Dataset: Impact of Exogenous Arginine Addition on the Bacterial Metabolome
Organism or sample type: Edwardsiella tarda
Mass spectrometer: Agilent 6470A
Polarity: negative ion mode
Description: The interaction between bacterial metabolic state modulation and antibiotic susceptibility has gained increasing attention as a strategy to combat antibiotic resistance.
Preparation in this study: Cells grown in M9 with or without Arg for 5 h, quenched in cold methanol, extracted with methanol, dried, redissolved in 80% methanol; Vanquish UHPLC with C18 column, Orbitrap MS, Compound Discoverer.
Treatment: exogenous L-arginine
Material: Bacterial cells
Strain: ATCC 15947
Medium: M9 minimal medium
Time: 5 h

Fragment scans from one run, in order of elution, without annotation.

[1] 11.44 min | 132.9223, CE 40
100.932 5
115.919 100
116.919 8
117.917 5
132.922 11

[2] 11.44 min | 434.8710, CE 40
78.958 7
110.984 6
118.965 4
146.960 31
152.994 3
167.011 5
174.955 44
185.021 3
218.116 7
267.233 100
304.914 37

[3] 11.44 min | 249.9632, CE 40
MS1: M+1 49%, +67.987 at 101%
112.984 61
113.988 60
120.112 9
162.072 9
217.784 100

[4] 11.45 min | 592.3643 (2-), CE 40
146.960 9
152.995 53
174.955 19
217.770 9
267.234 10
279.233 100
280.236 11
295.264 9
296.267 20
304.913 15
415.225 11
461.251 4
524.306 19
592.365 11

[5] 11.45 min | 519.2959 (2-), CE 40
78.958 27
146.960 5
150.953 5
152.995 47
167.011 5
174.955 7
178.947 11
253.217 9
267.233 100
268.236 9
281.248 9
295.264 12
519.294 31
771.356 12

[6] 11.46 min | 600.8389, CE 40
78.958 60
100.932 24
115.919 47
130.943 29
146.960 30
152.995 100
174.954 35
248.902 45
260.902 36
267.233 58
279.233 90
280.235 32
295.227 30
328.890 46

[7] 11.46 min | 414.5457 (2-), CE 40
78.958 69
120.961 15
146.960 10
148.956 44
164.926 5
174.955 19
218.523 36
222.924 12
250.920 16
278.914 100
281.592 4
284.809 6
303.448 5
346.901 10

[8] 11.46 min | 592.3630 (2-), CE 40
146.960 8
152.995 44
174.955 15
217.664 12
217.690 12
267.233 8
279.233 100
280.237 10
295.264 4
296.268 9
304.915 10
415.223 10
524.304 9
905.503 4

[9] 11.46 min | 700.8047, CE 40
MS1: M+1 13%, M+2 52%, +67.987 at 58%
118.965 6
146.960 55
174.955 100
219.975 18
220.003 14
253.217 6
267.234 5
304.913 48
309.966 6
387.932 5
431.878 5
434.873 24
487.028 6
564.826 28

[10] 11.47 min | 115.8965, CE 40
99.925 100
100.925 5
115.895 5

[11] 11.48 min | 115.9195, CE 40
99.925 30
100.925 1
115.920 100

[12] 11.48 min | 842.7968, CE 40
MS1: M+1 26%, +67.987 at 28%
118.965 5
146.960 45
174.955 100
195.142 5
218.036 19
218.062 33
304.913 69
434.872 42
474.758 5
502.859 26
570.853 10
645.321 6
678.401 5

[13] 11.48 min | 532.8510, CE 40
78.958 29
100.933 13
115.919 31
130.943 21
146.960 8
152.995 14
174.955 14
227.201 11
248.902 22
260.902 27
267.233 100
268.237 9
328.890 18
464.279 38

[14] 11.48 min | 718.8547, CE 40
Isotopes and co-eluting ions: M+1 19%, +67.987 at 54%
110.907 4
146.961 46
174.955 100
219.970 13
219.997 21
242.944 29
304.914 6
310.931 26
378.919 24
413.032 5
446.910 6

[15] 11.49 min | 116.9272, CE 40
99.925 20
100.925 4
101.923 1
116.928 100

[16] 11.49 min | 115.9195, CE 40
99.925 28
100.925 1
115.920 100

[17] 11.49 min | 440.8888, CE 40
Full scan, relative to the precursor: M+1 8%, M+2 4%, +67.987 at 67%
118.965 6
146.960 67
174.955 100
217.843 6
304.914 90

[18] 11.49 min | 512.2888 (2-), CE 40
78.958 13
146.960 3
152.995 30
174.956 6
178.948 4
220.152 4
220.179 3
253.216 5
267.233 100
268.235 8
308.905 5
512.288 30
603.343 7
757.345 12

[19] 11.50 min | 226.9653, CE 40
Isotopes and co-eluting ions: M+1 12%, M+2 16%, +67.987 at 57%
70.998 7
86.992 12
102.988 16
114.987 18
130.982 92
131.984 3
142.992 2
158.978 100
159.979 3
162.998 2
218.239 10
218.265 3

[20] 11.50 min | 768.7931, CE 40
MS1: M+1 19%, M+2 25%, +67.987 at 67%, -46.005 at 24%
118.965 4
146.960 51
174.955 100
218.084 35
236.921 3
267.234 3
304.914 53
347.265 3
434.872 21
564.830 37

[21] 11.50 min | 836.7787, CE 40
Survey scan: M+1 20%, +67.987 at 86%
75.876 4
146.960 50
174.955 100
304.914 54
328.257 4
434.873 18
506.211 4
564.830 34
632.821 8

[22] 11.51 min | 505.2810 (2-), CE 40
78.958 26
146.960 23
152.995 60
164.926 33
174.955 49
219.369 19
232.914 9
253.217 88
267.232 100
300.905 12
306.917 12
436.875 15
505.278 29
743.327 13

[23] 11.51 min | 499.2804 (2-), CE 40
78.958 11
136.931 26
146.960 27
152.995 24
158.978 13
164.926 100
174.955 52
227.201 34
267.233 28
294.885 69
303.444 8
304.914 52
362.873 12
499.283 13

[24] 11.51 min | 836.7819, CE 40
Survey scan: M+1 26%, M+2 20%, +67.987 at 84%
106.844 5
146.960 52
174.955 100
304.914 47
383.758 4
434.874 22
564.831 38
633.221 6
694.312 7

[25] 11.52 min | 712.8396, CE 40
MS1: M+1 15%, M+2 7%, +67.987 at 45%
118.965 3
146.859 2
146.960 50
147.046 2
174.955 100
223.749 2
242.943 3
267.233 3
304.914 76
372.901 27
440.888 19
446.987 2
508.875 2

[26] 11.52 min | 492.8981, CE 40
78.958 45
136.931 13
146.960 22
152.995 73
158.978 17
164.926 30
174.955 48
227.201 100
228.204 10
267.233 98
268.236 13
288.936 62
294.885 20
295.264 16

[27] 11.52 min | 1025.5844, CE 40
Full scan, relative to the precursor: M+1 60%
78.958 72
96.968 7
152.995 100
174.955 4
219.156 8
253.216 2
267.233 53
267.265 3
268.236 3
421.235 3
560.300 28
603.343 2
1025.586 31

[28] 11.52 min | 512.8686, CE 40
78.958 19
146.960 4
150.953 4
152.995 34
174.955 6
178.948 6
218.275 10
253.217 7
267.233 100
268.236 12
308.909 10
387.175 4

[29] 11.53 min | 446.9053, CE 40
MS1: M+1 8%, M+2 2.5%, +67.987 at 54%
118.965 4
146.960 47
160.976 2
174.955 100
218.791 5
242.943 42
310.929 6

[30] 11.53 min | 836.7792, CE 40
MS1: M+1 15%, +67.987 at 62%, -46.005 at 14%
64.909 5
64.943 4
91.912 4
146.960 56
174.955 100
218.000 5
273.068 4
304.914 62
365.671 5
434.874 18
505.212 6
564.830 44
632.816 6

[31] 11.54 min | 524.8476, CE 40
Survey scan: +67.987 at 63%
78.958 26
118.965 14
146.960 74
152.995 42
174.955 100
218.088 30
224.821 10
224.844 14
227.200 15
267.232 13
295.264 22
296.268 67
304.913 42
320.886 16

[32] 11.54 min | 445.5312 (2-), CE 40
78.958 38
110.975 19
134.046 12
146.960 46
150.953 32
174.955 100
178.948 48
218.278 47
218.304 16
240.933 16
242.944 18
308.906 90
349.950 9
401.524 28

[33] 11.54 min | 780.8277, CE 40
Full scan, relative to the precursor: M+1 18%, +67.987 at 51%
64.025 5
146.960 57
152.865 4
174.955 100
217.838 19
217.865 38
296.713 5
304.914 71
352.151 6
372.904 16
440.888 23
750.763 5

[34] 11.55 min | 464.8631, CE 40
78.958 12
100.932 4
115.920 9
130.943 4
140.011 4
146.960 2
174.955 3
196.037 7
214.048 2
248.903 4
260.902 8
267.233 100
268.236 10
328.890 3

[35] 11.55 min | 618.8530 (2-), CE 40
130.943 8
146.960 19
148.956 32
152.995 45
164.926 11
174.955 48
220.788 27
250.919 24
278.914 100
304.913 15
346.900 15
414.889 48
482.879 10
550.850 8

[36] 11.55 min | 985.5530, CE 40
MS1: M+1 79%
78.958 71
96.968 6
146.960 6
152.995 100
174.955 8
217.762 4
217.787 26
227.201 24
267.233 26
304.915 7
421.237 3
520.267 18
560.298 14
985.554 26

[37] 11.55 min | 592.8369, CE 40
78.958 24
96.968 3
146.960 12
152.995 54
174.955 28
267.234 4
277.339 3
279.233 100
280.236 13
281.247 3
304.914 15
320.887 4
415.227 11
461.248 5

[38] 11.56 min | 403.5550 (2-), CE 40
78.958 100
96.968 8
115.919 3
130.943 5
134.046 36
158.924 10
218.523 10
267.233 17
272.957 4
336.028 4
339.079 5
382.550 7
403.555 11
728.153 7

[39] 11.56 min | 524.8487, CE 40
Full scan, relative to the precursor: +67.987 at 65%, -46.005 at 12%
78.958 20
118.965 8
146.960 53
152.995 18
174.955 100
227.202 15
242.943 10
253.217 9
267.233 8
295.265 17
296.267 38
304.912 41
320.888 18
416.023 8

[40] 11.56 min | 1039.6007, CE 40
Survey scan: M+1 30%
78.958 90
96.968 8
146.959 9
152.995 100
174.955 16
220.086 7
220.112 13
253.216 8
267.233 47
295.265 5
304.914 10
546.288 6
1007.576 26
1039.603 18

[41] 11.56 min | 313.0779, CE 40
74.989 27
91.021 80
93.000 13
100.932 13
115.920 46
118.965 22
130.943 28
136.893 15
146.960 74
148.966 18
154.950 29
174.955 100
176.961 71
182.945 32

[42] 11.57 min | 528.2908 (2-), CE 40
78.958 15
152.995 33
174.955 20
218.036 10
218.077 19
224.823 9
267.233 100
268.236 14
330.839 11
391.862 12
392.895 9
460.799 10
528.292 14
789.347 11

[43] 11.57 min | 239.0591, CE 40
74.989 9
91.021 7
102.956 35
149.008 5
178.902 3
192.848 3
223.028 100
223.757 7
224.028 5

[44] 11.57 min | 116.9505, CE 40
99.925 100
100.925 25
101.923 3
116.948 8

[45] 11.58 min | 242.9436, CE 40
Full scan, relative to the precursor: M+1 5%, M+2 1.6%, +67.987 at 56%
118.965 18
146.960 77
160.976 2
174.955 100

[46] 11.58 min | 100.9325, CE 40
78.107 1
83.929 1
86.000 3
100.932 100

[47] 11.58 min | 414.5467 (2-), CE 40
78.958 53
120.961 13
146.960 10
148.956 38
164.925 3
174.955 18
217.900 8
217.927 24
222.924 11
250.919 21
278.914 100
284.811 7
303.446 5
346.902 7

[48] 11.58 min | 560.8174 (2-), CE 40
78.958 22
136.931 24
146.960 37
152.995 41
158.978 21
164.926 91
174.955 100
267.232 50
288.936 72
294.885 55
304.914 24
356.922 15
424.843 69
434.871 19

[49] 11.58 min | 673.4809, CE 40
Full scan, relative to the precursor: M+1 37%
78.958 13
110.984 6
146.960 7
174.955 12
255.233 37
267.233 100
268.235 4
279.821 3
304.914 8
423.250 3
434.757 3
482.988 3
645.205 3
673.482 16

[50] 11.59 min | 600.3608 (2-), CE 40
146.960 11
152.995 83
174.955 37
248.901 14
260.900 18
267.233 43
279.233 100
280.237 16
281.247 10
295.227 22
303.457 16
304.916 11
532.267 14
600.366 16

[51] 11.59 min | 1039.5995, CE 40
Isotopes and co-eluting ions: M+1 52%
78.958 84
96.968 9
146.961 8
152.995 100
174.955 23
253.217 11
267.233 50
268.236 4
281.249 7
295.263 4
304.914 9
546.285 6
1007.580 28
1039.594 15

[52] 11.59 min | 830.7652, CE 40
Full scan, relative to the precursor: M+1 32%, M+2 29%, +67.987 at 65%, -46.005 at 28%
78.958 20
119.936 7
146.960 54
174.955 100
304.914 57
434.871 19
564.832 17
694.792 18

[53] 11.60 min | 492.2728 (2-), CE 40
78.958 28
146.960 7
152.995 67
164.926 17
174.955 15
219.505 15
227.201 91
267.233 100
288.937 17
294.883 8
295.264 10
492.271 82
717.309 12
757.344 9

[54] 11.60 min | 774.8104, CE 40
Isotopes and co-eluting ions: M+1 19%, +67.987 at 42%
69.988 3
78.958 3
94.951 3
106.016 3
118.965 4
146.960 47
152.994 3
174.955 100
218.128 33
304.913 64
434.872 54
464.828 4
502.858 20

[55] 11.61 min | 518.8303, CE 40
78.958 71
118.966 12
134.046 20
146.960 76
152.995 62
167.010 18
171.827 11
174.955 100
178.949 18
253.217 52
267.234 91
282.252 13
304.914 87
450.268 37

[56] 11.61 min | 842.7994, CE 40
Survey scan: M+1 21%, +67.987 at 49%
67.923 5
71.060 5
114.987 7
145.014 6
146.960 43
174.955 100
224.837 11
304.913 67
434.871 41
502.859 32
570.852 9

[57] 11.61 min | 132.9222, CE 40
100.932 5
115.920 100
116.920 8
117.917 6
132.922 11

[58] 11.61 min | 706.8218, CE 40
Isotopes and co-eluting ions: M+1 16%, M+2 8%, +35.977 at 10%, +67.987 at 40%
78.958 2
118.965 3
146.960 54
160.977 2
174.955 100
304.914 53
434.871 65
502.859 14
694.181 2

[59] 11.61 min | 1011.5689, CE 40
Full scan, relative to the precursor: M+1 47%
78.958 70
96.968 7
152.995 100
171.005 2
174.955 5
217.941 12
218.022 3
253.217 27
267.233 27
546.283 14
560.300 14
1011.571 29

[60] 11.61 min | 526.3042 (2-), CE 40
78.958 30
146.960 21
152.995 64
174.955 33
191.946 19
218.083 26
218.111 18
267.233 92
295.263 100
321.903 18
332.854 16
390.858 28
526.303 35
757.352 12

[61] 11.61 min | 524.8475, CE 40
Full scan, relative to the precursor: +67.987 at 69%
78.958 27
118.965 9
146.960 65
152.995 15
174.955 100
227.201 14
242.943 14
253.218 13
267.233 12
295.263 14
296.268 27
304.914 40
308.905 8
320.886 28

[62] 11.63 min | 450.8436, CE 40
63.078 4
78.958 22
118.964 5
146.960 24
150.953 7
152.995 12
174.955 36
178.949 9
224.831 6
253.217 100
254.221 10
281.249 11
282.252 33
304.914 39

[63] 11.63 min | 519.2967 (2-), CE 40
78.958 36
146.960 43
152.995 44
167.010 9
174.955 70
219.048 27
253.217 11
267.233 100
268.237 9
281.249 10
295.265 12
304.914 63
519.299 35
771.362 13

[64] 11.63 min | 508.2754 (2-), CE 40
78.958 4
118.965 2
146.960 41
152.995 5
174.955 98
221.199 4
227.202 8
267.232 7
304.914 100
372.900 11

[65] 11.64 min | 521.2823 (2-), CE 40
78.958 34
112.984 26
115.919 27
146.960 59
152.995 38
174.955 100
218.088 21
253.217 35
267.233 49
304.914 91
332.854 18
452.862 18
462.813 31
521.286 16

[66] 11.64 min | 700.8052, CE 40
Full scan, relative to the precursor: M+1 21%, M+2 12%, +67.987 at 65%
78.958 3
118.965 4
146.960 59
174.955 100
222.939 2
222.961 4
253.218 2
304.914 58
434.871 31
564.830 29

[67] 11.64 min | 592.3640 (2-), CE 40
146.960 11
152.995 50
174.955 31
217.658 4
217.683 21
242.942 5
267.234 7
279.233 100
280.237 10
304.913 16
320.886 5
415.223 10
592.361 8
905.501 4

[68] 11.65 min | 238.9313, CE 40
74.990 6
91.021 10
102.955 29
112.984 4
127.052 4
178.901 4
192.848 4
220.072 25
223.028 100

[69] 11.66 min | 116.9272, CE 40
99.925 19
100.925 4
116.928 100

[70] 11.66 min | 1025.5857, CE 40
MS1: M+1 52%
78.958 70
96.968 7
146.960 3
152.995 100
171.006 3
174.955 7
217.780 22
253.217 7
267.233 59
268.235 3
304.914 4
560.300 25
993.564 9
1025.586 27

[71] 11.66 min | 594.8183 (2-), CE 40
115.919 28
146.960 38
152.995 82
164.926 28
174.955 81
196.037 19
248.903 18
267.233 23
304.914 38
332.853 52
346.833 13
360.852 17
390.859 100
548.228 38

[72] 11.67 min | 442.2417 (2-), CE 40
78.958 6
146.960 59
147.963 21
152.995 22
174.955 100
175.958 47
176.960 8
218.638 11
224.837 5
253.217 14
267.234 11
304.914 38
305.917 76
306.914 18

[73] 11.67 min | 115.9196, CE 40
99.924 31
100.925 2
115.920 100

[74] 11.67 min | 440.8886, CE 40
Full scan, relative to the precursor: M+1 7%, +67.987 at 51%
118.965 7
146.960 62
174.955 100
218.175 4
304.914 85

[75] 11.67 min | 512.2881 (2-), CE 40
78.958 17
146.960 3
152.995 35
174.955 7
178.948 4
218.343 11
218.369 6
253.217 18
267.233 100
268.237 7
308.906 6
512.288 31
757.348 10
771.360 3

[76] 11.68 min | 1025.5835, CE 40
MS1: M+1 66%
78.958 76
96.968 8
146.960 4
152.995 100
174.956 5
253.216 9
267.233 65
267.265 3
268.236 3
304.915 3
421.235 2
560.298 25
993.560 10
1025.589 24

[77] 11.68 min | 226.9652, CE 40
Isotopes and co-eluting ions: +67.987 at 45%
70.998 6
86.993 12
102.987 15
114.987 17
130.982 89
131.983 4
142.992 3
158.977 100
159.979 4
220.172 7

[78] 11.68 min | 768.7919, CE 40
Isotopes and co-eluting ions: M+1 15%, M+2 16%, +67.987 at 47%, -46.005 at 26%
54.057 3
97.860 2
118.965 5
146.960 59
174.955 100
218.879 12
218.906 10
304.914 54
434.871 25
564.830 34
600.391 3

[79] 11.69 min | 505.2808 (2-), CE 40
78.958 21
146.960 10
152.995 60
164.926 6
174.955 18
217.653 11
253.217 95
267.233 100
268.236 6
436.873 7
505.280 44
589.325 6
743.329 12
757.345 12

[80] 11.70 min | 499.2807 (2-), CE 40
78.958 22
136.931 29
146.960 40
152.995 34
164.926 100
174.955 69
218.494 56
227.201 54
255.232 12
267.232 42
294.885 92
304.913 59
362.870 14
499.281 21

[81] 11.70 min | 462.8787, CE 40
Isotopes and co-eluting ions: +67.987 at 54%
78.958 50
146.938 37
146.960 43
152.995 30
156.147 18
174.956 100
224.823 27
224.845 31
225.100 18
227.201 27
242.943 34
267.232 58
295.264 43

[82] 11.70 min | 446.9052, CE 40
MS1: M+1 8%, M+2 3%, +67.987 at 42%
118.965 6
146.960 48
174.955 100
223.983 2
242.943 46
310.931 8

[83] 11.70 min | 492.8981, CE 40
78.958 39
136.931 7
146.960 6
152.995 75
164.926 18
174.955 12
196.037 6
227.201 96
228.204 11
267.233 100
268.236 13
288.937 12
294.885 10
424.845 5

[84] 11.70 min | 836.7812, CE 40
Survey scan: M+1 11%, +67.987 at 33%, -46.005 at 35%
66.996 5
68.973 4
91.118 4
146.960 47
174.955 100
257.984 4
259.831 4
304.914 58
434.872 21
564.831 33
597.016 5
632.818 6
778.955 5

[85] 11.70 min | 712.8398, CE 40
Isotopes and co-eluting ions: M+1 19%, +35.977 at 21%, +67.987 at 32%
55.034 4
136.932 5
146.960 46
167.099 5
174.955 100
219.915 17
219.942 14
266.065 5
304.913 77
306.703 6
372.903 22
382.282 6
440.889 15

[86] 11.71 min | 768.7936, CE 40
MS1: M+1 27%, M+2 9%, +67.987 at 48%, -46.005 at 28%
118.965 4
146.960 50
152.995 3
174.955 100
184.914 3
189.817 3
218.085 5
218.111 24
304.914 56
341.333 3
342.739 3
434.870 22
564.830 32
618.796 3

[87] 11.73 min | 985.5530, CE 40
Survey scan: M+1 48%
78.958 75
96.968 6
150.979 2
152.995 100
174.955 2
218.022 2
227.201 27
267.233 26
381.203 2
520.267 18
560.298 16
985.554 28

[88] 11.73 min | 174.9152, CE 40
118.965 34
146.960 100
160.976 3

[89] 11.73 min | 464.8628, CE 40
78.958 12
100.932 3
115.919 7
130.943 3
140.010 4
196.037 6
214.048 2
217.762 2
217.787 11
248.900 3
260.901 7
267.233 100
268.237 8
328.889 3

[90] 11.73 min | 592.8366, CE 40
78.958 18
146.960 13
152.995 44
174.955 30
242.942 5
267.233 4
279.233 100
280.236 8
281.248 3
296.267 3
304.915 15
320.887 4
415.223 11
461.246 3

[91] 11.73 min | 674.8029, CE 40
78.958 26
110.985 7
120.961 9
146.960 14
148.955 26
174.956 21
255.232 37
256.236 26
267.233 100
268.237 73
278.914 50
408.875 7
521.065 6
538.831 33
